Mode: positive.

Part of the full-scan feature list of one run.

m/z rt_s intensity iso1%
832.217 1047 7.9e1 -
442.422 1047 6.0e1 -
514.519 1047 5.7e1 -
533.461 1048 1.4e2 -
380.324 1048 9.9e1 -
659.509 1048 9.6e1 -
746.550 1048 9.4e1 -
659.603 1048 8.6e1 -
513.413 1048 8.4e1 -
744.572 1048 7.7e1 -
917.666 1048 4.4e1 -
504.442 1048 1.5e2 -
654.567 1048 1.4e2 -
451.386 1048 1.3e2 -
647.599 1048 1.3e2 -
649.621 1048 1.1e2 -
611.517 1048 9.2e1 -
484.475 1048 8.6e1 -
675.633 1048 8.0e1 -
665.656 1048 7.5e1 -
617.452 1048 6.7e1 -
418.325 1048 3.9e1 -
603.535 1049 1.5e2 -
671.570 1049 1.2e2 -
687.616 1049 1.1e2 -
488.409 1049 1.0e2 -
716.679 1049 9.0e1 -
645.476 1049 8.5e1 -
616.450 1049 8.5e1 -
411.354 1049 8.4e1 -
788.592 1049 7.1e1 -
500.411 1049 6.7e1 -
575.510 1049 1.5e2 -
674.638 1049 1.4e2 -
553.534 1049 1.4e2 -
519.449 1049 1.3e2 -
475.388 1049 1.2e2 -
511.484 1049 1.1e2 -
655.566 1049 1.1e2 -
422.365 1049 9.1e1 -
448.378 1049 8.9e1 -
486.393 1049 8.0e1 -
738.612 1049 7.7e1 -
691.672 1049 7.0e1 -
610.171 1049 5.1e1 -
664.648 1050 1.5e2 -
521.469 1050 1.5e2 -
627.537 1050 1.1e2 -
488.401 1050 1.1e2 -
423.348 1050 8.5e1 -
426.394 1050 7.6e1 -
673.632 1050 6.8e1 -
291.246 1050 4.5e1 -
195.123 1050 4.0e1 -
559.472 1050 1.3e2 -
463.393 1050 1.1e2 -
541.532 1050 7.8e1 -
747.563 1050 7.6e1 -
336.290 1050 4.7e1 -
638.633 1051 1.5e2 43
609.598 1051 1.4e2 -
451.391 1051 1.2e2 -
461.376 1051 1.1e2 -
467.423 1051 9.9e1 -
721.562 1051 8.5e1 -
554.442 1051 7.8e1 -
471.359 1051 6.3e1 -
801.621 1051 4.3e1 -
611.184 1051 3.7e1 -
698.594 1051 1.4e2 -
685.578 1051 1.1e2 -
447.365 1051 1.1e2 -
730.680 1051 8.1e1 -
684.190 1051 8.0e1 -
556.576 1051 5.6e1 -
755.626 1051 5.4e1 -
367.314 1051 4.2e1 -
587.499 1052 1.4e2 -
703.532 1052 1.1e2 -
483.455 1052 8.0e1 -
434.364 1052 6.8e1 -
619.436 1052 6.2e1 -
511.385 1052 5.8e1 -
816.616 1052 5.4e1 -
619.578 1052 1.5e2 -
688.647 1052 1.4e2 -
659.602 1052 8.8e1 -
391.284 1052 8.2e1 -
706.687 1052 8.0e1 -
556.562 1052 5.5e1 -
418.320 1052 5.0e1 -
479.423 1053 1.5e2 -
438.386 1053 1.5e2 -
425.370 1053 1.0e2 -
732.561 1053 8.7e1 -
790.583 1053 6.5e1 -
786.628 1053 6.4e1 -
742.575 1053 5.8e1 -
354.286 1053 5.4e1 -
406.331 1053 5.0e1 -
382.336 1053 4.9e1 -
419.329 1053 1.3e2 -
511.489 1053 1.2e2 -
462.393 1053 1.1e2 -
475.393 1053 1.0e2 -
448.380 1053 1.0e2 -
540.418 1053 8.3e1 -
597.605 1053 7.5e1 -
456.440 1053 7.2e1 -
653.661 1053 6.4e1 -
718.530 1053 5.5e1 -
581.565 1054 1.4e2 -
572.500 1054 1.3e2 -
545.466 1054 1.2e2 -
599.502 1054 1.2e2 -
407.329 1054 1.1e2 -
583.579 1054 9.3e1 -
409.345 1054 9.1e1 -
611.609 1054 8.6e1 -
754.645 1054 7.8e1 -
584.606 1054 6.4e1 -
470.367 1054 5.9e1 -
626.543 1054 1.5e2 -
542.425 1054 1.5e2 -
675.640 1054 1.0e2 -
499.393 1054 9.3e1 -
470.450 1054 7.7e1 -
720.706 1054 7.0e1 -
420.348 1054 6.8e1 -
745.559 1054 5.8e1 -
800.635 1054 5.2e1 -
526.424 1055 1.5e2 -
678.644 1055 1.5e2 -
661.621 1055 1.2e2 -
483.439 1055 1.1e2 -
527.422 1055 1.1e2 -
726.623 1055 1.0e2 -
447.348 1055 8.3e1 -
484.481 1055 8.1e1 -
675.496 1055 6.5e1 -
744.714 1055 5.0e1 -
561.495 1055 1.4e2 -
585.477 1055 1.3e2 -
444.336 1055 6.1e1 -
472.376 1055 5.5e1 -
766.657 1055 5.3e1 -
105.956 1056 1.1e2 -
454.429 1056 9.1e1 -
707.471 1056 6.4e1 -
145.988 1056 6.2e1 -
732.705 1056 5.5e1 -
359.232 1056 5.0e1 -
432.349 1056 4.5e1 -
273.166 1056 1.3e2 -
443.326 1056 1.2e2 -
647.611 1056 1.2e2 -
547.385 1056 8.7e1 -
711.604 1056 6.7e1 -
782.171 1056 6.1e1 -
705.679 1056 4.8e1 -
427.384 1056 4.1e1 -
403.297 1056 3.9e1 -
473.354 1057 1.3e2 -
639.520 1057 7.6e1 -
724.641 1057 6.9e1 -
385.282 1057 5.9e1 -
676.516 1057 5.9e1 -
430.322 1057 5.3e1 -
528.547 1057 5.3e1 -
791.222 1057 5.0e1 -
487.370 1057 1.5e2 -
422.364 1057 9.1e1 -
673.623 1057 8.1e1 -
672.499 1057 5.0e1 -
790.221 1057 5.0e1 -
719.701 1057 4.9e1 -
517.439 1058 1.1e2 -
371.272 1058 8.3e1 -
717.530 1058 5.6e1 -
412.385 1058 5.0e1 -
700.505 1058 1.3e2 -
668.594 1058 1.3e2 -
587.513 1058 1.1e2 -
313.233 1058 1.0e2 -
532.358 1058 7.6e1 -
691.490 1058 5.8e1 -
701.650 1058 5.0e1 -
482.820 1058 4.9e1 -
415.296 1059 1.0e2 -
575.413 1059 7.8e1 -
611.619 1059 7.8e1 -
795.529 1059 5.2e1 -
595.583 1059 1.2e2 -
429.312 1059 1.1e2 -
583.470 1059 8.8e1 -
569.567 1059 8.2e1 -
704.524 1059 6.2e1 -
511.393 1059 5.7e1 -
609.481 1059 5.1e1 -
513.511 1059 4.5e1 -
416.306 1059 4.3e1 -
544.466 1060 1.5e2 -
657.563 1060 1.3e2 -
489.333 1060 1.2e2 -
449.372 1060 1.1e2 -
484.476 1060 8.9e1 -
568.460 1060 7.9e1 -
383.331 1060 4.5e1 -
906.709 1060 4.5e1 -
842.667 1060 4.1e1 -
475.388 1060 1.5e2 -
424.364 1060 1.5e2 -
603.540 1060 1.5e2 -
649.608 1060 1.4e2 -
587.496 1060 1.4e2 -
627.520 1060 1.1e2 -
540.435 1060 1.1e2 -
474.386 1060 9.8e1 -
663.637 1060 9.1e1 -
405.314 1060 7.7e1 -
432.343 1060 5.9e1 -
801.614 1060 5.7e1 -
539.406 1060 4.8e1 -
527.420 1061 1.3e2 -
596.494 1061 1.2e2 -
643.549 1061 1.1e2 -
453.398 1061 1.1e2 -
434.367 1061 8.9e1 -
689.663 1061 6.5e1 -
679.671 1061 6.1e1 -
567.546 1061 1.5e2 -
553.534 1061 1.4e2 -
619.580 1061 1.4e2 -
702.527 1061 1.3e2 -
671.562 1061 1.1e2 -
692.671 1061 1.0e2 -
675.506 1061 8.6e1 -
541.527 1061 7.9e1 -
639.527 1061 7.2e1 -
832.216 1061 4.5e1 -
633.594 1062 1.4e2 -
685.579 1062 1.2e2 -
502.420 1062 1.1e2 -
498.492 1062 1.1e2 -
409.347 1062 1.1e2 -
733.565 1062 9.8e1 -
689.511 1062 8.4e1 -
395.326 1062 8.3e1 -
394.337 1062 8.1e1 -
418.328 1062 5.2e1 -
685.194 1062 4.2e1 -
543.435 1062 1.5e2 -
525.499 1062 1.4e2 -
597.487 1062 1.2e2 -
451.392 1062 1.2e2 -
611.610 1062 1.2e2 -
669.582 1062 9.8e1 -
740.624 1062 9.0e1 -
625.516 1062 9.0e1 -
470.456 1062 8.5e1 -
673.529 1062 7.2e1 -
497.381 1062 6.8e1 -
653.652 1062 6.3e1 -
688.511 1062 5.8e1 -
458.364 1062 5.1e1 -
832.231 1062 4.7e1 -
291.248 1062 4.1e1 -
530.451 1063 1.5e2 -
698.610 1063 1.5e2 -
545.464 1063 1.4e2 -
629.535 1063 1.4e2 -
647.595 1063 1.4e2 -
672.624 1063 1.3e2 -
485.381 1063 1.3e2 -
569.463 1063 1.3e2 -
617.559 1063 1.3e2 -
503.418 1063 1.2e2 -
447.353 1063 1.2e2 -
515.417 1063 1.2e2 -
407.327 1063 1.1e2 -
422.359 1063 1.0e2 -
746.543 1063 9.7e1 -
448.374 1063 9.3e1 -
395.332 1063 9.3e1 -
730.682 1063 8.6e1 -
425.364 1063 8.4e1 -
704.536 1063 7.4e1 -
896.731 1063 7.0e1 -
444.335 1063 5.4e1 -
490.423 1063 1.5e2 -
477.405 1063 1.4e2 -
517.428 1063 1.4e2 -
640.546 1063 1.3e2 -
623.613 1063 1.2e2 -
583.581 1063 9.9e1 -
597.596 1063 9.6e1 -
689.529 1063 9.1e1 -
611.501 1063 8.9e1 -
431.328 1063 8.8e1 -
703.664 1063 6.4e1 -
442.428 1063 5.9e1 -
969.609 1063 5.5e1 -
354.293 1063 5.4e1 -
611.175 1063 4.4e1 -
641.544 1064 1.3e2 -
654.569 1064 1.3e2 -
649.625 1064 1.3e2 -
408.353 1064 1.1e2 -
439.390 1064 9.9e1 -
666.669 1064 9.5e1 56
500.404 1064 9.0e1 -
728.571 1064 8.1e1 -
420.345 1064 7.9e1 -
541.543 1064 7.2e1 -
398.358 1064 6.0e1 -
441.407 1064 5.9e1 -
381.317 1064 5.2e1 -
536.158 1064 4.4e1 -
419.324 1065 1.5e2 -
436.374 1065 1.0e2 -
702.670 1065 9.9e1 -
380.322 1065 9.6e1 -
669.564 1065 9.4e1 -
456.436 1065 8.5e1 -
816.624 1065 6.3e1 -
457.343 1065 6.1e1 -
921.709 1065 4.9e1 92
428.403 1065 4.7e1 -
495.445 1065 1.5e2 -
671.568 1065 1.1e2 -
583.477 1065 9.9e1 -
437.375 1065 9.3e1 -
555.554 1065 8.8e1 -
486.388 1065 8.5e1 -
706.697 1065 8.3e1 -
729.583 1065 6.6e1 -
405.309 1065 6.6e1 -
675.519 1065 6.5e1 -
570.584 1065 6.1e1 -
679.680 1065 5.8e1 -
525.398 1065 5.6e1 -
355.283 1065 4.6e1 -
358.263 1065 4.3e1 -
465.404 1066 1.5e2 -
585.489 1066 1.5e2 -
575.511 1066 1.5e2 -
493.438 1066 1.4e2 -
505.434 1066 1.4e2 -
487.379 1066 1.4e2 -
453.404 1066 1.4e2 -
476.406 1066 1.2e2 -
467.420 1066 1.2e2 -
652.654 1066 1.2e2 -
627.531 1066 1.1e2 -
540.427 1066 8.0e1 -
368.302 1066 6.9e1 -
694.708 1066 6.7e1 -
725.609 1066 6.2e1 -
338.340 1066 5.6e1 -
485.375 1066 1.5e2 -
559.480 1066 1.4e2 -
712.614 1066 1.4e2 -
658.500 1066 1.3e2 -
626.539 1066 1.3e2 -
516.437 1066 1.2e2 -
663.630 1066 1.2e2 -
501.402 1066 1.1e2 -
411.354 1066 1.1e2 -
515.425 1066 1.1e2 -
703.530 1066 1.0e2 -
431.323 1066 9.5e1 -
583.587 1066 9.3e1 -
554.442 1066 9.0e1 -
380.326 1066 8.9e1 -
569.562 1066 8.5e1 -
744.561 1066 7.4e1 -
673.624 1066 7.3e1 -
215.124 1066 7.1e1 -
336.294 1066 5.8e1 -
536.148 1066 4.7e1 -
543.442 1067 1.3e2 -
631.570 1067 1.2e2 -
443.330 1067 1.2e2 -
705.529 1067 7.9e1 -
772.606 1067 7.4e1 -
610.170 1067 6.6e1 -
684.184 1067 4.7e1 -
145.986 1067 3.9e1 -
366.316 1067 1.5e2 -
421.344 1067 1.3e2 -
217.105 1067 1.2e2 -
645.590 1067 1.1e2 -
569.472 1067 1.0e2 -
435.359 1067 9.4e1 -
718.698 1067 7.8e1 -
514.525 1067 4.8e1 -
265.854 1069 1.1e2 -
417.792 1069 8.2e1 -
148.936 1070 8.7e1 -
170.966 1070 8.3e1 -
